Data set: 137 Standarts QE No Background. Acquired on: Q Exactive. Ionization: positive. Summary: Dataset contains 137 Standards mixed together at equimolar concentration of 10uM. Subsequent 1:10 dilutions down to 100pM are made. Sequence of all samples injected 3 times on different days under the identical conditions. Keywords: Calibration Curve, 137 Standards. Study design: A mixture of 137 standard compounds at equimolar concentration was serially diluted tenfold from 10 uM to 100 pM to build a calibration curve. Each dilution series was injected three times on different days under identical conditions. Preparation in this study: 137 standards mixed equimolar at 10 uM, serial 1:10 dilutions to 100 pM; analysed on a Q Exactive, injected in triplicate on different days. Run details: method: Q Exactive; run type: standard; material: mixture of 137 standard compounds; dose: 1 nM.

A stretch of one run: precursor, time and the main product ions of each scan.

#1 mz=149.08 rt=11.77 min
abundant: 121.029, 122.072, 149.082
less abundant: 108.056, 108.069, 140.082
low abundance: 80.050, 81.045, 83.061, 85.040, 93.034, 93.070, 107.061, 107.086, 109.064, 109.076, 121.064, 121.102, 121.966, 131.049

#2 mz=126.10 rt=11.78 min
abundant: 85.077, 109.076, 126.103
less abundant: 84.056, 86.085
low abundance: 82.066, 83.061, 84.081, 85.040, 96.081, 97.077, 99.092

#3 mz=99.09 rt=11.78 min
abundant: 82.066, 88.005, 97.010
less abundant: 81.071, 99.092
low abundance: 79.000

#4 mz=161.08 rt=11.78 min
abundant: 93.045, 120.056, 161.082
less abundant: 79.030, 114.957, 119.061, 121.064, 134.072
low abundance: 96.045, 107.061, 117.070, 133.065

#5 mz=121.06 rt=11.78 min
abundant: 81.045, 121.064
less abundant: 93.070
low abundance: 91.055

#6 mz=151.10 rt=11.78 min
abundant: 110.072, 111.080, 151.098
less abundant: 107.086, 124.087
low abundance: 83.061, 84.056, 109.077, 109.102, 123.080, 134.071

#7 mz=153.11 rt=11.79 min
abundant: 112.087, 153.114
less abundant: 95.061, 111.092, 136.087
low abundance: 83.050, 85.077, 97.065, 107.086, 109.102, 110.072, 111.080

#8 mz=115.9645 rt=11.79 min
abundant: 92.949, 115.964
less abundant: 75.027, 93.037
low abundance: 105.931

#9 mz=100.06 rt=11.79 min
abundant: 85.040, 88.005, 89.003, 97.010, 98.008
less abundant: 83.069, 83.086

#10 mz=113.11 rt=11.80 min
abundant: 83.061, 96.081, 113.108
less abundant: 90.001, 95.050, 95.086, 99.006
low abundance: 85.077, 95.061

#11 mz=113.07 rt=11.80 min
abundant: 83.061, 90.001, 96.081
less abundant: 95.050, 95.086, 99.006, 113.071
low abundance: 85.077, 95.061

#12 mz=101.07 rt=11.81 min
abundant: 83.050, 89.003, 101.071
less abundant: 84.069, 84.081, 90.001
low abundance: 86.044, 98.008, 99.006

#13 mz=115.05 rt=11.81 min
abundant: 82.053, 97.065, 115.051
low abundance: 79.055, 97.040, 98.060

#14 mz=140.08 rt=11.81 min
abundant: 98.072, 116.972, 122.072, 140.082
less abundant: 98.962, 99.056
low abundance: 97.077, 99.092, 123.056, 123.092

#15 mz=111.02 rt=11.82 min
abundant: 88.005, 97.010
low abundance: 79.000

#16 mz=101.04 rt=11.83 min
abundant: 83.050, 84.069, 84.081, 89.003, 90.001, 98.008
low abundance: 86.085, 99.007

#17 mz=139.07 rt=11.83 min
abundant: 98.048, 116.972
less abundant: 98.962, 115.964
low abundance: 83.050, 93.070, 97.076, 98.072, 121.029, 121.101, 122.072

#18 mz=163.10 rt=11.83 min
abundant: 81.045, 122.072, 123.080, 163.098
less abundant: 82.053, 136.087
low abundance: 89.060, 95.061, 97.077, 98.072, 105.034, 105.070, 107.086, 116.952, 117.070, 120.056, 121.065, 133.029, 135.080, 140.082, 145.065, 146.072

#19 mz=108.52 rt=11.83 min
abundant: 79.055, 81.034, 81.045, 81.071, 82.066
less abundant: 80.058, 86.007, 91.055, 97.010

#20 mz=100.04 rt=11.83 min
abundant: 83.086, 85.040, 88.005, 89.003, 97.010, 98.008
less abundant: 83.069, 100.040
low abundance: 79.997, 83.025

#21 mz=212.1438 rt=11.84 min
abundant: 91.055, 212.143
less abundant: 120.081, 181.101
low abundance: 119.061

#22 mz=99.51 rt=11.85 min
abundant: 88.005, 97.010
less abundant: 83.086
low abundance: 79.000

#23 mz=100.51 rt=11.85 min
abundant: 83.086, 89.003, 98.008
low abundance: 79.997

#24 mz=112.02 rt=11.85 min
abundant: 89.003
less abundant: 98.008
low abundance: 79.997, 88.005

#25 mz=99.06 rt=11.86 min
abundant: 87.005, 88.005, 97.010
low abundance: 77.999, 78.999

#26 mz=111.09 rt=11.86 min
abundant: 88.005, 97.010, 111.092
low abundance: 79.000

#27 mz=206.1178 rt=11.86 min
abundant: 206.118
less abundant: 107.061, 123.044, 148.087, 165.113, 189.091
low abundance: 121.065, 124.087, 137.060, 147.080, 149.060, 161.096, 164.106, 164.118, 165.091

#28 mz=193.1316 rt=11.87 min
abundant: 193.132
less abundant: 75.926, 87.957, 96.078, 111.092, 176.081

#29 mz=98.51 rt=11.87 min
abundant: 87.005
less abundant: 77.999
low abundance: 90.948, 96.010

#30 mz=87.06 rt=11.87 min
abundant: 85.007
